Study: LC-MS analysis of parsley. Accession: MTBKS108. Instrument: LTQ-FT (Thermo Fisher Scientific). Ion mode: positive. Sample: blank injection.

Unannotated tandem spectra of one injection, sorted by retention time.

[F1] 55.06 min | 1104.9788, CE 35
1086.3585 999

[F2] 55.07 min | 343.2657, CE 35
325.1831 999
307.2874 50

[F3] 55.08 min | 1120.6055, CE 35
916.1125 623
879.1517 204
877.7708 999
724.0041 155

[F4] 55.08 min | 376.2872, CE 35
359.1122 397
358.2214 999
352.8302 64
348.0255 70
341.2171 266
340.0891 151
334.9477 625
333.8237 159
331.7252 116
330.8162 93
327.2242 66
323.2410 101
319.0674 61
316.9332 92
313.2231 152
299.0779 169
295.0970 150
293.0472 107
285.0740 74
263.0632 53
255.2059 208
253.1418 52
251.1328 45
246.0759 81
244.2662 52
232.2442 63
227.2625 110
212.9100 85
209.1732 67
197.1191 89
192.8566 45
177.0692 67
169.0396 209
151.0109 126
135.1046 103
111.0172 114

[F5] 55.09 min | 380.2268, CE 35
371.2385 102
362.8709 448
362.1037 999
360.0555 30
357.0258 44
347.1649 136
344.6563 97
343.1049 30
339.6857 76
338.9193 120
335.0766 76
333.9601 100
322.1285 71
320.9645 48
320.1745 39
318.2371 90
316.8754 122
287.1099 35
284.1873 185
279.2500 37
266.1363 35
237.2845 39
211.9063 53
202.9920 70
168.7981 42
155.0179 62
149.0128 30
127.1001 35
118.0134 37
115.0217 52
111.0628 33

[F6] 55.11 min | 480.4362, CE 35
463.1526 907
462.2878 999
453.0774 86
449.0434 119
444.9514 703
443.3668 111
439.0235 438
436.8262 148
435.9972 71
434.6907 126
423.4735 166
420.9698 194
417.1661 203
416.3156 133
412.9773 199
401.4041 322
393.3470 271
392.3571 77
379.2292 215
356.9769 92
350.0138 112
337.2852 240
309.3199 171
295.1143 104
290.2831 57
254.1122 145
213.1387 99
154.9612 192
152.9585 200

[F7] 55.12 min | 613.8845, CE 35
604.3829 317
596.2647 162
584.4011 117
577.6371 484
555.6068 317
553.7350 162
528.2334 209
512.3839 427
490.1690 255
481.1596 446
456.1480 258
424.9758 667
369.2649 253
367.0637 999
358.0350 408
355.9400 207
312.9233 178
311.2474 363
295.2542 131
280.9099 224
279.0591 515
267.1059 301
238.0933 178

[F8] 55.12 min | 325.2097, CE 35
307.1654 99
269.1295 999
268.1106 349
267.1056 31

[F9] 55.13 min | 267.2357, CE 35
251.1720 141
250.1581 135
249.0901 999
239.2679 54
234.9228 176
231.2105 198
226.9458 51
225.9578 33
225.1253 89
221.1273 56
210.9234 65
209.0540 267
207.1515 152
203.1492 37
193.0594 53
190.0854 32
185.0425 46
179.0175 32
173.0030 54
168.9873 121
139.0078 32
122.9420 138
109.0745 74
99.0839 39
96.9862 73
95.0246 69

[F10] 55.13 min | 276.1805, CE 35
259.2717 449
257.8996 430
244.9951 40
240.8810 362
234.9225 999
216.0900 75
213.1076 169
191.8795 67
181.1343 64
178.1986 86
176.2258 35
172.0769 62
147.9739 136
145.9097 70
142.9725 34
121.8465 56
115.9613 100
112.8402 76
107.0551 40
85.9266 37
80.9421 153

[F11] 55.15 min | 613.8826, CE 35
597.5748 488
595.6348 264
594.9236 890
578.0605 677
567.2881 658
550.5707 731
534.5861 258
524.9709 438
514.6702 584
509.0811 697
493.4974 439
421.2616 727
417.4832 285
411.2975 999
381.2195 542
370.0043 821
341.1011 281
339.2258 332
309.2353 371
284.0511 280

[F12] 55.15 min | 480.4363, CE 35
463.3687 999
462.2923 569
451.2935 131
445.1454 334
443.9192 143
439.9181 89
438.8113 71
435.8595 156
434.0418 277
417.2436 255
416.1475 215
405.8349 53
404.6712 176
393.4217 70
388.9323 64
351.1769 109
336.2990 214
320.1032 272
309.3128 151
287.2614 92
277.1570 87
206.1768 53
195.0411 86
183.1183 87
179.9945 109
